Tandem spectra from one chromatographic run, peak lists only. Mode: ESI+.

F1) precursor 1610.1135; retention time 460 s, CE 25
very strong (over 60%): 184.0729
medium (5 to 25%): 185.0763 780.5527 781.5559 830.5667 831.5711
weak (up to 5%): 86.0968

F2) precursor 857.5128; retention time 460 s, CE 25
very strong (over 60%): 184.0728
medium (5 to 25%): 185.0762 283.0180
weak (up to 5%): 86.0968

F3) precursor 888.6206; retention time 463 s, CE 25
very strong (over 60%): 184.0730
medium (5 to 25%): 86.0969 628.5299 830.5662
weak (up to 5%): 81.0702 95.0859 301.2349 340.2935 341.2956 575.4980 589.5107 601.5161 626.5157

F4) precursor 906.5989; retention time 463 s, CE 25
very strong (over 60%): 184.0729
medium (5 to 25%): 86.0968 601.5182
weak (up to 5%): 906.6038

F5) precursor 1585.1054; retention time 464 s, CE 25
very strong (over 60%): 184.0730
medium (5 to 25%): 86.0968 756.5546 830.5664

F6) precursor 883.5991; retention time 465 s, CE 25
very strong (over 60%): 184.0730
strong (25 to 60%): 283.0182
medium (5 to 25%): 86.0969 185.0764 186.0773 601.5191
weak (up to 5%): 623.4998

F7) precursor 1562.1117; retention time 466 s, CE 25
very strong (over 60%): 184.0728
medium (5 to 25%): 756.5521 806.5678
weak (up to 5%): 86.0968 1562.1139

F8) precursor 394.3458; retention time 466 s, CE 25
very strong (over 60%): 394.3459
weak (up to 5%): 98.5825

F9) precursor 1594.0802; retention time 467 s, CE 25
very strong (over 60%): 184.0729
medium (5 to 25%): 806.5677
weak (up to 5%): 86.0968

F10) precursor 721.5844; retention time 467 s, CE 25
very strong (over 60%): 184.0729
weak (up to 5%): 86.0968

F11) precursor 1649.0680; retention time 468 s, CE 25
very strong (over 60%): 647.5021
medium (5 to 25%): 184.0729
weak (up to 5%): 81.0704 648.5073

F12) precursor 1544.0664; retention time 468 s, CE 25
very strong (over 60%): 184.0728
medium (5 to 25%): 185.0761 756.5521 757.5553

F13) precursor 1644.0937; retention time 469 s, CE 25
very strong (over 60%): 184.0728
medium (5 to 25%): 185.0762 856.5829 857.5864
weak (up to 5%): 86.0968

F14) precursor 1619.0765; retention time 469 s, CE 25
very strong (over 60%): 184.0730
medium (5 to 25%): 185.0765 830.5653 831.5696
weak (up to 5%): 86.0968 646.4879 647.4916 829.5535

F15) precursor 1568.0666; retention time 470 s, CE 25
very strong (over 60%): 184.0729
medium (5 to 25%): 780.5519
weak (up to 5%): 86.0968

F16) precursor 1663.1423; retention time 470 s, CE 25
very strong (over 60%): 184.0729
medium (5 to 25%): 185.0762 806.5683 807.5712 856.5833 857.5869
weak (up to 5%): 86.0968

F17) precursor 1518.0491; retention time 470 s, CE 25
very strong (over 60%): 184.0730
medium (5 to 25%): 730.5373
weak (up to 5%): 86.0968

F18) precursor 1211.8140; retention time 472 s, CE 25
very strong (over 60%): 259.1686
strong (25 to 60%): 260.1720
medium (5 to 25%): 184.0729 563.2265 564.2328 617.2729 618.2783 673.3356 674.3419 729.3992 730.4039 783.3354 784.3357 786.4606

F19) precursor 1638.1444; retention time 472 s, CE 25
very strong (over 60%): 184.0729
medium (5 to 25%): 185.0762 806.5681 807.5712 832.5849 833.5883
weak (up to 5%): 86.0968

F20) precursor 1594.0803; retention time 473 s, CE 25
very strong (over 60%): 184.0729
medium (5 to 25%): 185.0762 806.5681 807.5710
weak (up to 5%): 86.0968

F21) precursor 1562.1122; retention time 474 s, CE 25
very strong (over 60%): 184.0728
medium (5 to 25%): 756.5521 806.5677
weak (up to 5%): 86.0968 1562.1141

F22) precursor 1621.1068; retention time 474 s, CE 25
very strong (over 60%): 184.0729
medium (5 to 25%): 185.0763 832.5898 833.5935
weak (up to 5%): 86.0968

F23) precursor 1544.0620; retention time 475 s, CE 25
very strong (over 60%): 184.0729
medium (5 to 25%): 756.5522
weak (up to 5%): 86.0968

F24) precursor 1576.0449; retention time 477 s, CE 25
very strong (over 60%): 647.5023
strong (25 to 60%): 184.0729
medium (5 to 25%): 86.0968 146.9814 645.4847 646.4871 828.5508 829.5536
weak (up to 5%): 81.0703 185.0764 769.4777 770.4790

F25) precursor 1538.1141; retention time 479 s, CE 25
very strong (over 60%): 184.0729
medium (5 to 25%): 756.5526 782.5682
weak (up to 5%): 86.0968 1538.1143

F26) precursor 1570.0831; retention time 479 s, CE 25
very strong (over 60%): 184.0729
medium (5 to 25%): 185.0762 782.5679 783.5714
weak (up to 5%): 86.0968

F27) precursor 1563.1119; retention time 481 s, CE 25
very strong (over 60%): 184.0729
medium (5 to 25%): 86.0968 782.5674
weak (up to 5%): 185.0764 198.0887 780.5509 781.5548 783.5732 1563.1021

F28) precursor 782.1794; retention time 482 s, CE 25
very strong (over 60%): 184.0730
weak (up to 5%): 86.0968

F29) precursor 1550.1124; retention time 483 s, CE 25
very strong (over 60%): 184.0729
medium (5 to 25%): 768.5522 782.5677
weak (up to 5%): 86.0968 1550.1110

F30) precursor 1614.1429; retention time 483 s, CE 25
very strong (over 60%): 184.0729
medium (5 to 25%): 86.0968 782.5679 832.5848
weak (up to 5%): 185.0764 1614.1332

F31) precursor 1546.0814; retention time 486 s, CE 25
very strong (over 60%): 184.0730
medium (5 to 25%): 782.5679
weak (up to 5%): 86.0968

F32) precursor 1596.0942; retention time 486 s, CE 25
very strong (over 60%): 184.0729
medium (5 to 25%): 782.5679
weak (up to 5%): 86.0968

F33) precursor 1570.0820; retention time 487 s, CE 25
very strong (over 60%): 184.0729
medium (5 to 25%): 782.5676 806.5638
weak (up to 5%): 86.0968 146.9812 622.4888 804.5493 805.5513

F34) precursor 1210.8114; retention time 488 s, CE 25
very strong (over 60%): 259.1685
weak (up to 5%): 203.1062

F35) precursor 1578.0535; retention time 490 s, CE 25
very strong (over 60%): 184.0730 673.5182
strong (25 to 60%): 623.5029
medium (5 to 25%): 185.0767 337.2723 647.5010 649.5187 804.5508
weak (up to 5%): 86.0967 93.0702 95.0858 146.9814 783.5842 814.5489

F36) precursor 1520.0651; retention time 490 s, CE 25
very strong (over 60%): 184.0729
medium (5 to 25%): 756.5522
weak (up to 5%): 86.0968 782.5704

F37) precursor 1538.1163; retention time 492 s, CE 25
very strong (over 60%): 184.0727
medium (5 to 25%): 756.5516 782.5675
weak (up to 5%): 86.0967 1538.1124

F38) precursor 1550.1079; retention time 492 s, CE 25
very strong (over 60%): 184.0728
medium (5 to 25%): 86.0967 756.5518 794.5703
weak (up to 5%): 744.5535 806.5662 1550.1082

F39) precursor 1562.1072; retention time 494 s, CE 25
very strong (over 60%): 184.0729
medium (5 to 25%): 756.5520 806.5671
weak (up to 5%): 86.0968 1562.1151

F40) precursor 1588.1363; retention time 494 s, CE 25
very strong (over 60%): 184.0730
medium (5 to 25%): 185.0763
weak (up to 5%): 86.0968 782.5677 783.5715 806.5673 807.5709

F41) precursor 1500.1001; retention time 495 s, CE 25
very strong (over 60%): 184.0730
medium (5 to 25%): 744.5525 756.5521
weak (up to 5%): 86.0968 1500.1016

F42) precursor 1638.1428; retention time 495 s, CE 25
very strong (over 60%): 184.0729
medium (5 to 25%): 86.0968 185.0762 806.5684 807.5711 832.5831 833.5871

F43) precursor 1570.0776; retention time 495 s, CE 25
very strong (over 60%): 184.0729
medium (5 to 25%): 806.5675
weak (up to 5%): 86.0968

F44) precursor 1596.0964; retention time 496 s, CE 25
very strong (over 60%): 184.0730
medium (5 to 25%): 806.5675
weak (up to 5%): 86.0968

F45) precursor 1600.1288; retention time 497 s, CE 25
very strong (over 60%): 184.0730
medium (5 to 25%): 794.5673 806.5678
weak (up to 5%): 86.0968 1600.1326

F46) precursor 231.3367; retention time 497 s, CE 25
very strong (over 60%): 109.3256 124.4329 125.1592 152.6266

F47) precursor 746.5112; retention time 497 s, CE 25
very strong (over 60%): 184.0730
strong (25 to 60%): 185.0765
medium (5 to 25%): 186.0775 385.2729
weak (up to 5%): 86.0968 362.2450

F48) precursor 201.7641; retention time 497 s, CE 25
very strong (over 60%): 98.2703 172.3431

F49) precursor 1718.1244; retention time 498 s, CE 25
very strong (over 60%): 184.0729
medium (5 to 25%): 185.0762 806.5679 807.5708
weak (up to 5%): 86.0968

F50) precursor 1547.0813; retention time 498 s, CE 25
very strong (over 60%): 184.0729
medium (5 to 25%): 185.0763 806.5681 807.5711
weak (up to 5%): 86.0968

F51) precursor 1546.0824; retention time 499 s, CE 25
very strong (over 60%): 184.0729
strong (25 to 60%): 806.5674
weak (up to 5%): 86.0968

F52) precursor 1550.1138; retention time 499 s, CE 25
very strong (over 60%): 184.0730
medium (5 to 25%): 744.5530 806.5679
weak (up to 5%): 86.0968 185.0765

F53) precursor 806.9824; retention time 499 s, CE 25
very strong (over 60%): 184.0730
medium (5 to 25%): 86.0968

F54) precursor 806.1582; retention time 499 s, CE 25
very strong (over 60%): 184.0730
weak (up to 5%): 86.0968

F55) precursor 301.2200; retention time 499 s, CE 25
very strong (over 60%): 90.2221 97.4518 127.1871 129.5976 154.4675

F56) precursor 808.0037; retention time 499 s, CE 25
very strong (over 60%): 184.0729
medium (5 to 25%): 185.0763
weak (up to 5%): 86.0968

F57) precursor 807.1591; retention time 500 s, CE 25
very strong (over 60%): 184.0730
medium (5 to 25%): 86.0968 185.0764
weak (up to 5%): 124.9996

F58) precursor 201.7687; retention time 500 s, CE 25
very strong (over 60%): 85.0581 111.9739 118.0621 123.0070 124.0074 124.9508 135.8466 136.8639 142.9429 143.9762 168.0503 178.0219 187.1020

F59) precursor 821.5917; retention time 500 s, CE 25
very strong (over 60%): 184.0730
medium (5 to 25%): 86.0968 185.0765 198.0886 821.5878

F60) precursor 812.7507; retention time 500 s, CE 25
very strong (over 60%): 184.0730 186.0774
strong (25 to 60%): 185.0765 627.5339
medium (5 to 25%): 86.0970 187.0809 188.0819 341.3038 552.5076
weak (up to 5%): 81.0704 87.1004 95.0859

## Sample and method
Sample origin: Mus musculus
MS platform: Thermo Q Exactive Plus Orbitrap
Study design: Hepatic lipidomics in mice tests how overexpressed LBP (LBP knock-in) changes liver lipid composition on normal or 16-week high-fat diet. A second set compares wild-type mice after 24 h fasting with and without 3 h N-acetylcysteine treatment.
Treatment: 24 h fasting then N-acetylcysteine
Material: liver
Method: positive mode, reversed phase C18
Time: 3 h NAC
Genotype: wild type
Project: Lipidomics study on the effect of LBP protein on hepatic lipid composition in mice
